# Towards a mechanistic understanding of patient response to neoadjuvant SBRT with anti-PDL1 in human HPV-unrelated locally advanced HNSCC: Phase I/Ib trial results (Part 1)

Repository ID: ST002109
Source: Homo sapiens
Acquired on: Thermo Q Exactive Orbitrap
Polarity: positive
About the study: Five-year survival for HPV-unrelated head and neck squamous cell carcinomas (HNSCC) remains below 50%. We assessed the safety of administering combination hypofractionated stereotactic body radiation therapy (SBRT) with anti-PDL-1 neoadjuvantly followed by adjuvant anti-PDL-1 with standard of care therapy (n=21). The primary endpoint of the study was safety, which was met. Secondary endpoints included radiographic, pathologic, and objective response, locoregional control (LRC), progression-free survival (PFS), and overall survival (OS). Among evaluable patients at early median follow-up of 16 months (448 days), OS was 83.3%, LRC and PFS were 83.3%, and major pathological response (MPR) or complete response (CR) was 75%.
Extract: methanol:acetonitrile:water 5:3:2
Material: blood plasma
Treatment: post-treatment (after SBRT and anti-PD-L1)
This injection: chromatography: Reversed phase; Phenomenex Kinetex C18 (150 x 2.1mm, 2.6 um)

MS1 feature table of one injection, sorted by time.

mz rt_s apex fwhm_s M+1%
621.367 123 4.7e4 3 -
750.390 123 4.6e4 2 46
229.199 123 4.5e4 3 -
85.068 123 4.1e4 3 -
233.111 123 3.4e4 3 -
109.065 123 3.3e4 3 -
787.664 123 2.8e4 2 -
312.253 123 2.8e4 3 -
195.174 123 2.7e4 3 -
237.110 123 2.4e4 3 -
231.138 123 2.0e4 2 -
764.597 123 1.9e4 5 -
828.539 123 1.6e4 5 -
213.185 123 1.5e4 3 -
717.589 123 1.2e4 5 -
177.164 123 2.9e4 4 -
338.341 123 1.9e4 5 -
118.032 123 1.8e4 4 -
677.549 123 1.6e4 4 -
358.295 123 1.1e4 4 -
156.042 124 2.8e4 6 -
170.154 124 3.3e4 3 -
778.421 125 1.6e5 3 43
655.329 125 1.4e5 3 40
376.259 125 1.1e5 3 -
269.259 125 7.4e4 5 -
268.263 125 7.2e4 4 -
329.005 125 4.9e4 3 -
783.377 125 4.9e4 3 -
449.348 125 4.9e4 3 -
327.008 125 4.6e4 3 -
478.292 125 4.6e4 4 -
302.305 125 3.9e4 3 -
615.336 125 3.8e4 3 -
311.185 125 3.6e4 3 -
177.091 125 3.6e4 2 -
761.395 125 3.5e4 2 -
192.138 125 3.4e4 3 -
283.238 125 3.2e4 3 -
451.324 125 2.7e4 4 -
633.348 125 2.5e4 3 -
752.557 125 2.3e4 3 -
390.212 125 2.3e4 3 -
373.186 125 2.1e4 2 -
799.667 125 1.9e4 4 -
755.539 125 1.9e4 4 -
310.238 125 1.7e4 3 -
194.154 125 1.6e4 3 -
137.132 125 1.6e4 4 -
331.002 125 1.5e4 2 -
206.058 125 1.4e4 4 -
296.230 125 1.4e4 2 -
311.221 125 1.4e4 6 -
716.522 125 1.2e4 7 -
393.286 125 2.0e5 4 -
421.317 125 8.3e4 3 -
305.222 125 2.5e4 3 -
190.050 126 1.2e4 3 -
809.648 126 1.1e4 3 -
167.154 126 1.0e4 5 -
725.529 126 9.5e3 4 -
381.329 126 9.2e3 3 -
518.324 126 4.6e4 5 -
145.170 126 8.0e3 3 -
432.238 126 1.8e5 3 26
502.292 126 1.6e5 4 25
460.269 126 1.3e5 3 23
394.289 126 4.0e4 3 -
387.193 126 3.9e4 3 -
295.190 126 2.7e4 3 -
177.055 126 2.1e4 3 -
377.263 126 2.0e4 3 -
396.311 126 1.9e4 4 -
316.284 126 1.8e4 4 -
780.427 126 1.6e4 3 -
90.092 126 1.4e4 2 -
298.274 126 1.2e4 4 -
671.303 126 1.2e4 3 -
122.925 126 1.2e4 3 -
506.296 126 1.1e4 3 -
322.259 126 1.0e4 5 -
450.351 126 9.5e3 2 -
703.213 126 9.2e3 4 -
81.018 126 8.3e3 3 -
153.139 126 7.0e3 6 -
678.405 127 8.0e4 6 37
225.196 127 4.9e4 5 -
282.279 127 2.6e4 8 -
836.463 127 2.6e4 4 -
453.167 127 2.2e4 6 -
172.170 127 2.2e4 3 -
300.290 127 1.4e4 4 -
706.436 127 8.2e3 3 -
834.484 127 8.3e3 3 -
122.072 128 4.1e4 3 -
179.107 128 5.9e3 3 -
197.165 128 2.5e5 4 12
806.452 128 9.4e4 4 43
304.300 128 6.7e4 4 -
119.086 128 3.3e4 7 -
683.361 128 2.7e4 5 34
372.311 128 2.4e4 3 -
184.170 128 1.7e4 4 -
812.411 128 1.5e4 5 -
292.227 128 1.4e4 6 -
789.426 128 1.4e4 4 -
233.079 128 1.1e4 4 -
841.418 128 9.8e3 3 -
240.196 128 7.6e3 4 -
827.380 128 7.0e3 2 -
226.199 128 5.8e3 3 -
416.215 130 9.4e4 6 15
212.201 130 6.6e4 4 -
437.193 130 4.1e4 6 29
811.408 130 3.5e4 5 -
314.269 130 2.2e4 10 -
281.138 130 1.9e4 6 -
305.303 130 1.1e4 4 -
576.301 130 9.0e3 3 -
368.425 130 5.4e3 4 -
336.251 130 6.5e3 4 -
258.279 130 6.4e3 4 -
418.243 131 1.6e5 4 22
401.217 131 5.7e4 4 19
423.198 131 3.3e4 4 34
864.494 131 2.4e4 4 38
869.449 131 1.5e4 4 -
439.173 131 1.1e4 3 -
149.060 131 9.6e3 4 -
170.096 131 5.5e3 3 -
122.925 131 1.0e4 7 -
302.232 132 1.2e4 4 -
342.336 132 9.2e3 9 -
285.206 132 8.0e3 4 -
256.300 132 1.1e5 4 16
398.326 132 4.0e4 4 24
279.206 132 1.5e4 3 -
352.357 132 1.5e4 7 -
771.572 132 1.1e4 8 -
357.278 132 9.0e3 3 -
296.294 132 7.9e3 9 -
82.946 132 5.3e3 4 -
100.113 132 4.6e3 3 -
96.922 133 8.4e3 2 -
132.987 133 6.0e3 2 -
195.102 133 7.9e3 3 -
85.062 133 5.0e3 3 -
424.342 133 9.7e4 4 25
281.165 133 3.2e4 4 -
294.243 133 1.4e4 6 -
625.262 133 1.3e4 2 -
298.347 133 1.2e4 4 -
892.525 133 1.1e4 3 -
897.480 133 7.5e3 2 -
787.663 133 6.6e3 3 -
604.332 134 1.2e5 3 36
609.288 134 4.1e4 3 34
354.285 134 9.0e3 2 -
115.070 134 6.1e3 3 -
133.086 134 5.8e3 4 -
111.075 134 6.5e3 3 -
451.230 135 3.3e5 3 24
429.248 135 2.8e5 3 22
467.204 135 5.7e4 3 30
186.149 135 8.7e3 3 -
168.040 135 6.6e3 3 -
299.062 136 9.4e3 14 -
280.263 136 2.4e5 4 21
474.306 136 1.2e5 3 25
263.237 136 1.8e4 5 -
82.638 136 1.2e4 5 -
85.067 136 1.1e4 2 -
222.053 136 5.6e3 4 -
320.256 137 4.1e4 3 22
267.172 137 3.1e4 3 -
302.269 137 9.9e3 2 -
746.602 137 5.8e3 5 -
241.074 138 9.8e3 4 -
145.985 138 7.7e3 4 -
219.195 138 7.3e3 2 -
366.373 138 1.5e4 5 -
163.075 138 1.2e4 3 -
84.045 138 2.1e5 9 -
637.319 138 1.8e5 3 43
653.293 138 4.2e4 3 30
83.041 138 2.4e4 4 -
253.227 138 2.0e4 6 -
85.068 138 2.0e4 7 -
297.262 138 1.9e4 6 -
615.336 138 1.4e4 3 -
232.985 138 1.3e4 7 -
228.232 138 1.1e4 12 -
200.201 138 1.1e4 6 -
170.056 138 1.0e4 11 -
133.086 138 8.6e3 6 -
101.017 138 8.3e3 12 -
194.092 138 8.0e3 8 -
136.022 138 7.4e3 10 -
145.097 138 7.3e3 7 -
391.108 138 6.3e3 5 -
111.044 139 8.0e3 7 -
182.081 139 7.4e3 3 -
154.050 139 6.7e3 10 -
81.018 139 1.1e4 14 -
207.033 139 9.9e3 12 -
126.074 139 9.1e3 9 -
110.084 139 8.7e3 4 -
140.127 139 7.3e3 8 -
162.066 139 7.1e3 7 -
209.103 139 6.7e3 3 -
660.395 140 2.4e4 4 -
299.079 140 1.7e4 28 -
399.251 140 1.5e4 3 -
248.059 140 1.2e4 9 -
101.108 140 1.1e4 8 -
132.066 140 9.1e3 14 -
669.175 140 8.6e3 23 -
86.085 140 7.6e3 3 -
130.123 140 7.6e3 3 -
169.072 140 7.2e3 5 -
196.119 140 6.0e3 7 -
296.258 140 1.1e5 5 -
402.358 140 8.7e4 3 18
332.331 140 3.9e4 4 29
318.240 140 3.0e4 5 -
106.050 140 1.2e4 9 -
112.896 140 1.2e4 8 -
272.258 140 1.1e4 9 -
281.051 140 1.1e4 18 -
114.068 140 1.0e4 9 -
89.060 140 1.0e4 11 -
131.045 140 9.9e3 6 -
115.070 140 8.4e3 11 -
160.080 140 8.4e3 8 -
151.087 140 8.2e3 9 -
74.061 141 3.1e5 13 -
101.043 141 4.9e4 24 -
118.069 141 2.8e4 14 -
136.076 141 1.7e4 4 -
76.059 141 1.2e4 27 -
185.941 141 1.2e4 21 -
190.109 141 1.2e4 8 -
232.119 141 1.2e4 9 -
115.076 141 1.1e4 9 -
162.077 141 8.8e3 6 -
140.035 141 7.8e3 7 -
186.131 141 7.8e3 10 -
103.956 141 7.6e3 5 -
85.062 141 7.2e3 4 -
116.046 141 7.1e3 5 -
147.079 141 6.9e3 7 -
122.084 141 6.4e3 4 -
279.159 141 8.3e4 3 15
301.141 141 2.2e4 2 -
205.086 141 1.9e4 4 -
282.279 141 8.6e3 8 -
156.102 141 8.3e3 11 -
750.590 141 6.8e3 6 -
149.023 141 6.5e4 4 -
190.050 141 1.5e4 3 -
340.357 141 1.5e4 6 -
111.044 141 9.4e3 4 -
134.045 141 6.9e3 9 -
400.342 142 7.5e4 3 24
668.618 142 1.4e4 11 -
612.167 142 1.1e4 11 -
391.109 142 8.8e3 2 -
538.149 142 8.3e3 7 -
128.045 142 1.1e4 11 -
206.058 142 8.9e3 11 -
391.284 142 6.8e3 4 -
108.045 143 1.3e4 22 -
119.061 143 1.1e4 8 -
429.088 143 1.0e4 8 -
110.084 143 9.1e3 3 -
105.045 143 9.1e3 5 -
374.098 143 8.1e3 11 -
79.042 143 8.0e3 3 -
167.081 143 7.4e3 6 -
99.069 143 6.9e3 8 -
256.263 143 6.7e3 3 -
136.087 143 1.2e5 11 -
104.107 144 3.1e5 3 5
82.639 144 2.6e4 2 -
83.487 144 2.5e4 2 -
83.040 144 2.3e4 6 -
315.093 144 1.0e4 14 -
86.084 144 6.8e3 3 -
426.357 144 2.4e5 3 27
166.061 144 9.1e3 10 -
85.061 144 7.2e3 3 -
660.395 145 2.8e5 3 41
665.350 145 2.0e5 3 38
681.324 145 3.0e4 3 -
688.426 145 1.8e4 3 -
643.368 145 1.2e4 2 -
135.117 145 7.3e3 3 -
69.071 145 6.8e3 4 -
135.003 145 1.7e4 25 -
180.065 145 9.9e3 11 -
731.605 145 8.5e3 2 -
610.183 145 7.9e3 10 -
140.127 145 7.8e3 2 -
299.062 145 7.6e3 4 -
156.138 146 1.7e4 3 -
85.068 146 1.7e4 3 -
139.112 146 8.7e3 3 -
298.274 146 1.9e5 3 22
280.263 146 1.6e5 3 19
320.256 146 1.0e5 3 -
343.332 146 3.5e4 2 -
326.378 146 2.3e4 4 -
284.331 146 1.6e4 5 -
263.237 146 1.3e4 2 -
744.552 146 9.3e3 4 -
752.558 146 8.9e3 3 -
114.103 146 8.3e3 10 -
307.274 147 3.1e4 3 -
376.325 147 2.4e4 4 -
488.321 147 2.3e4 2 -
312.253 147 2.1e4 3 -
109.064 147 1.3e4 5 -
368.425 147 1.2e4 7 -
236.998 147 8.5e3 6 -
219.107 147 7.3e3 6 -
118.065 147 4.2e4 3 -
150.077 147 7.5e3 4 -
83.040 147 2.2e4 3 -
136.076 147 1.9e4 8 -
239.133 147 1.3e4 38 -
142.050 147 1.1e4 24 -
269.211 147 9.9e3 15 -
198.107 147 9.3e3 18 -
134.045 147 8.2e3 8 -
162.077 147 8.0e3 7 -
352.245 148 3.3e5 5 18
135.080 148 2.6e5 3 -
125.096 148 1.8e5 5 9
375.321 148 1.3e5 5 -
107.086 148 1.1e5 3 -
152.107 148 7.3e4 4 -
368.219 148 7.0e4 5 -
93.071 148 6.4e4 3 -
111.081 148 4.3e4 3 -
347.290 148 3.5e4 4 -
343.295 148 3.3e4 13 -
123.117 148 2.9e4 3 -
117.070 148 2.5e4 4 -
81.071 148 2.4e4 4 -
141.127 148 1.7e4 2 -
97.102 148 1.5e4 4 -
91.055 148 1.5e4 4 -
210.110 148 1.4e4 4 -
373.306 148 1.4e4 3 -
109.065 148 1.4e4 2 -
121.975 148 1.4e4 6 -
67.055 148 1.4e4 4 -
595.136 148 1.0e4 16 -
95.086 148 8.6e3 3 -
83.082 148 2.6e4 3 -
846.484 148 2.1e4 2 -
106.050 148 1.2e4 10 -
131.045 148 1.1e4 9 -
240.232 148 9.8e3 9 -
83.040 149 2.7e4 2 -
188.128 150 2.7e5 3 8
155.107 150 2.0e5 4 9
109.102 150 1.4e5 4 10
142.123 150 1.2e5 5 10
173.117 150 1.0e5 4 -
189.112 150 6.1e4 3 -
194.115 150 5.5e4 5 -
171.102 150 4.8e4 3 -
659.520 150 4.6e4 4 49
118.065 150 2.4e4 2 -
681.502 150 2.4e4 4 42
410.204 150 1.9e4 5 -
137.096 150 1.8e4 4 -
119.086 150 1.5e4 4 -
374.098 150 1.1e4 9 -
169.072 150 1.1e4 5 -
145.097 150 9.0e3 3 -
111.045 150 8.6e3 5 -
538.150 150 8.3e3 8 -
127.112 150 1.4e4 6 -
306.240 150 1.3e4 4 -
183.088 150 1.2e4 13 -
124.059 150 1.1e4 33 -
595.156 150 1.1e4 17 -
256.263 150 1.0e4 9 -
73.049 150 1.0e4 18 -
160.080 150 1.0e4 5 -
731.605 150 8.5e3 7 -
111.067 150 8.2e3 4 -
356.070 150 7.6e3 6 -
147.056 150 6.8e3 5 -
86.037 150 8.8e3 2 -
158.118 151 9.6e3 6 -
82.042 151 9.6e3 6 -
196.119 151 7.9e3 5 -
